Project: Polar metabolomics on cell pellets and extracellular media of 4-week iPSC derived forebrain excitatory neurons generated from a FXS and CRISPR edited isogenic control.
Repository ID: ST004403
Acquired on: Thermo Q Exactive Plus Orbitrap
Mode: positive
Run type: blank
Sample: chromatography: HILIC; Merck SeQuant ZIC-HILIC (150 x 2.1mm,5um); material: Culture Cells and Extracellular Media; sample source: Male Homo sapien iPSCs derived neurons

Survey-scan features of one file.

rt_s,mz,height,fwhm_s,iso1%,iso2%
662,81.070,5.5e4,80,-,-
664,204.923,3.4e4,6,-,-
665,212.212,7.1e4,160,-,-
665,262.907,6.1e4,67,-,-
665,191.180,4.2e4,77,-,-
665,98.080,3.8e4,10,-,-
665,96.064,3.6e4,10,-,-
667,183.975,1.0e5,74,-,-
667,165.077,4.5e4,23,-,-
667,159.100,4.3e4,25,-,-
667,232.169,3.3e4,13,-,-
668,284.961,5.4e4,59,-,-
668,136.112,4.8e4,38,-,-
668,184.108,4.5e4,15,-,-
670,142.948,3.7e5,84,-,-
670,203.007,2.1e5,84,-,-
670,220.925,1.7e5,84,-,-
670,177.113,4.7e4,13,-,-
670,209.190,3.7e4,13,-,-
670,147.169,3.2e4,12,-,-
671,178.059,3.3e5,65,-,-
671,164.930,3.2e5,80,-,-
671,265.139,3.1e5,51,-,-
671,218.984,8.9e4,38,-,-
671,242.999,6.4e4,52,-,-
671,228.171,5.1e4,88,-,-
671,244.033,4.7e4,12,-,-
671,87.045,4.5e4,16,-,-
671,113.060,3.6e4,25,-,-
671,168.066,3.2e4,12,-,-
673,242.907,6.6e4,81,-,-
673,191.093,5.2e4,48,-,-
673,254.175,4.9e4,12,-,-
673,239.932,4.7e4,52,-,-
673,185.165,4.6e4,41,-,-
673,311.269,4.3e4,32,-,-
673,160.116,4.2e4,9,-,-
674,222.920,1.1e5,80,-,-
674,180.904,8.8e4,49,-,-
674,453.343,6.1e4,107,-,-
674,158.922,4.6e4,7,-,-
674,429.279,4.5e4,28,-,-
674,141.077,4.4e4,20,-,-
674,340.268,3.8e4,12,-,-
674,127.062,3.6e4,12,-,-
675,192.138,4.5e4,64,-,-
675,112.059,4.2e4,33,-,-
675,162.103,3.7e4,16,-,-
675,374.903,3.5e4,9,-,-
675,222.149,3.5e4,16,-,-
677,74.061,8.1e5,160,-,-
677,217.950,7.2e4,81,-,-
677,206.190,4.1e4,62,-,-
677,398.232,3.9e4,28,-,-
677,185.129,3.6e4,15,-,-
677,153.091,3.6e4,16,-,-
678,75.100,5.1e5,100,-,-
678,582.272,5.1e4,49,-,-
678,116.082,4.8e4,13,-,-
678,383.217,4.3e4,32,-,-
680,161.999,5.1e4,17,-,-
680,168.069,4.8e4,17,-,-
680,204.923,4.3e4,12,-,-
680,170.129,2.9e4,12,-,-
681,244.902,6.3e4,73,-,-
681,72.082,4.5e4,10,-,-
681,199.015,4.4e4,16,-,-
681,171.077,4.2e4,22,-,-
681,164.070,3.3e4,15,-,-
681,140.959,3.2e4,17,-,-
683,201.973,1.1e5,83,-,-
683,106.053,5.9e4,22,-,-
683,195.088,5.2e4,33,-,-
683,178.108,3.8e4,33,-,-
683,209.165,3.6e4,9,-,-
683,111.067,3.6e4,13,-,-
683,241.180,3.3e4,20,-,-
684,122.007,2.2e5,84,-,-
684,165.068,1.6e5,93,-,-
684,291.640,7.5e4,146,-,-
684,172.112,5.1e4,87,-,-
684,113.035,4.1e4,15,-,-
684,600.283,3.8e4,9,-,-
684,188.942,3.7e4,9,-,-
684,181.122,3.5e4,35,-,-
684,174.149,3.5e4,13,-,-
684,272.185,3.3e4,13,-,-
686,165.113,4.2e4,16,-,-
686,176.092,3.8e4,12,-,-
686,258.243,3.4e4,10,-,-
686,183.149,3.4e4,13,-,-
687,114.105,3.8e4,44,-,-
688,238.180,4.5e4,58,-,-
688,245.101,4.4e4,26,-,-
688,161.092,4.2e4,13,-,-
688,173.092,4.0e4,25,-,-
688,192.175,3.8e4,54,-,-
690,133.097,2.8e5,23,-,-
690,192.102,4.2e4,30,-,-
690,155.093,3.7e4,17,-,-
